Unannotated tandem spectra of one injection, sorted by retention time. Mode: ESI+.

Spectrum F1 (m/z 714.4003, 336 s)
321.0999 ... 3
336.1233 ... 100
337.1267 ... 23
338.1302 ... 3
714.3994 ... 36

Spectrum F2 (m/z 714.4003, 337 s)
321.1003 ... 4
336.1234 ... 100
337.1267 ... 22
338.1306 ... 3
612.3690 ... 1
714.3995 ... 31

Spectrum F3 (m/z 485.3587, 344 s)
120.0813 ... 2
144.0811 ... 4
162.0912 ... 10
186.0647 ... 2
208.0976 ... 9
321.2768 ... 64
322.2806 ... 14
323.2820 ... 2
483.3440 ... 4
485.3591 ... 100

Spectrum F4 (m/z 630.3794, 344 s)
321.0995 ... 5
336.1232 ... 100
337.1262 ... 22
338.1291 ... 3
630.3787 ... 24

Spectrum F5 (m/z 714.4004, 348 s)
321.0996 ... 3
336.1234 ... 100
337.1268 ... 23
338.1298 ... 3
373.2354 ... 2
612.3674 ... 2
714.3995 ... 38

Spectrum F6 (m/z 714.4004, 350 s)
321.0997 ... 4
336.1236 ... 100
337.1266 ... 21
338.1299 ... 3
373.2348 ... 1
612.3682 ... 1
714.3996 ... 34

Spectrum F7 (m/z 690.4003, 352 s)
297.2800 ... 2
321.1003 ... 4
336.1235 ... 100
337.1268 ... 24
337.2713 ... 2
338.1310 ... 3
357.2792 ... 2
377.2659 ... 13
378.2690 ... 3
690.3992 ... 33

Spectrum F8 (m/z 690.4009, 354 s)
206.0210 ... 2
321.0992 ... 3
326.0610 ... 3
336.1234 ... 100
337.1280 ... 31
338.1351 ... 5
377.2673 ... 9
687.4088 ... 3
688.3872 ... 8
690.4004 ... 29

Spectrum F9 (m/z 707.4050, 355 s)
118.0647 ... 3
146.0598 ... 5
176.0703 ... 16
325.1186 ... 18
326.1230 ... 6
336.1233 ... 62
337.1263 ... 12
338.1331 ... 3
406.2339 ... 5
707.4054 ... 100

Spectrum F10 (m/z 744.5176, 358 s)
357.1880 ... 4
358.1908 ... 2
361.2714 ... 22
362.2757 ... 4
373.1818 ... 1
394.2362 ... 4
405.1722 ... 2
406.2356 ... 100
407.2386 ... 30
408.2421 ... 5

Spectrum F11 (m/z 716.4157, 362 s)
321.0992 ... 3
336.1234 ... 100
337.1268 ... 22
338.1291 ... 3
361.2729 ... 7
377.2657 ... 6
403.2808 ... 2
713.4048 ... 2
714.4015 ... 9
716.4147 ... 31

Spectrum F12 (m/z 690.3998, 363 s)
321.1001 ... 3
336.1233 ... 100
337.1267 ... 24
338.1281 ... 4
588.3649 ... 1
688.3866 ... 1
690.3986 ... 40

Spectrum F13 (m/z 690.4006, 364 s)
321.0989 ... 4
336.1232 ... 100
337.1265 ... 22
338.1283 ... 3
588.3662 ... 1
690.3984 ... 35

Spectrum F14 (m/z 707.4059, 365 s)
176.0707 ... 4
325.1160 ... 4
335.1679 ... 5
336.1236 ... 100
337.1267 ... 27
353.2645 ... 6
357.1521 ... 6
375.2523 ... 7
377.2659 ... 13
707.4061 ... 45

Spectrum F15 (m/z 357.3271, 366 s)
81.0708 ... 1
93.0709 ... 1
95.0848 ... 1
135.1164 ... 1
160.0998 ... 4
173.1077 ... 2
317.1773 ... 2
335.1941 ... 1
355.2816 ... 15
357.3267 ... 100

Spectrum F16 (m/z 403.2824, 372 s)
115.9642 ... 12
116.9708 ... 8
117.9600 ... 8
161.1308 ... 5
192.0653 ... 5
312.2983 ... 5
317.1814 ... 6
343.2600 ... 10
401.3092 ... 5
403.2830 ... 100

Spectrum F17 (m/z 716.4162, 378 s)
321.1036 ... 3
322.1066 ... 1
335.1516 ... 1
336.1237 ... 100
337.1274 ... 21
338.1282 ... 4
405.2960 ... 2
614.3851 ... 1
714.4001 ... 3
716.4153 ... 40

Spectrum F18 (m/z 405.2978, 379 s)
81.0734 ... 4
160.0735 ... 4
193.0165 ... 4
358.3034 ... 4
402.2697 ... 26
403.2778 ... 33
405.2978 ... 100

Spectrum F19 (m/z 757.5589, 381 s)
336.1240 ... 1
379.2829 ... 22
380.2850 ... 5
401.2664 ... 100
402.2698 ... 28
403.2735 ... 4

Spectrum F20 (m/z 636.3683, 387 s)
176.0713 ... 7
201.0916 ... 4
215.1073 ... 12
241.1227 ... 5
254.0813 ... 14
256.0966 ... 13
291.1018 ... 16
292.1056 ... 4
393.2786 ... 4
636.3680 ... 100

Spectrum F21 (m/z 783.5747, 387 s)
125.0210 ... 1
345.2776 ... 1
401.2665 ... 65
402.2704 ... 20
403.2737 ... 3
405.2979 ... 100
406.3015 ... 18
407.3044 ... 2

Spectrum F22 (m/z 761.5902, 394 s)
319.2610 ... 4
377.2668 ... 43
378.2693 ... 9
379.2823 ... 28
380.2852 ... 6
391.3189 ... 4
405.2977 ... 100
406.3012 ... 27
407.3042 ... 3
483.3465 ... 3

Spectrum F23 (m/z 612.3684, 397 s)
321.0997 ... 4
336.1236 ... 100
337.1269 ... 23
338.1300 ... 3
612.3680 ... 53

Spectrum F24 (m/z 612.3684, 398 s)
216.0655 ... 1
321.0995 ... 4
336.1233 ... 100
337.1266 ... 23
338.1298 ... 3
609.2706 ... 2
612.3678 ... 50

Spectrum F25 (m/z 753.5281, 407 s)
177.0322 ... 69
306.0764 ... 35
336.1214 ... 30
377.2669 ... 100
378.2687 ... 27
399.2518 ... 36
403.2814 ... 64
485.3579 ... 20
750.4545 ... 27
751.3881 ... 17

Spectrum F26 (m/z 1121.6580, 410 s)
481.3701 ... 3
483.3519 ... 4
484.3772 ... 2
485.3615 ... 100
486.3085 ... 2
486.3659 ... 28
487.2260 ... 2
487.3670 ... 8
659.2903 ... 11
660.2887 ... 3

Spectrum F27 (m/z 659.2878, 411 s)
321.0997 ... 1
322.1042 ... 1
336.1242 ... 15
337.1268 ... 2
338.1314 ... 2
381.2956 ... 2
391.1632 ... 1
656.3900 ... 5
657.4019 ... 3
659.2881 ... 100

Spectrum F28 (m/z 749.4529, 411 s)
118.0654 ... 3
146.0592 ... 3
176.0707 ... 11
215.1061 ... 3
336.1239 ... 79
337.1270 ... 18
338.1308 ... 4
367.1662 ... 10
381.2966 ... 5
749.4520 ... 100

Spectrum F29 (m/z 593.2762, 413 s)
142.9378 ... 7
315.1295 ... 4
336.1217 ... 5
337.1281 ... 4
461.2404 ... 5
533.2510 ... 25
534.2594 ... 8
590.3514 ... 4
591.3670 ... 6
593.2756 ... 100

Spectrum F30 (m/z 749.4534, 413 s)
176.0712 ... 8
336.1239 ... 99
337.1277 ... 30
338.1320 ... 5
367.1656 ... 9
381.2974 ... 6
705.4669 ... 5
747.4453 ... 5
747.5045 ... 4
749.4539 ... 100
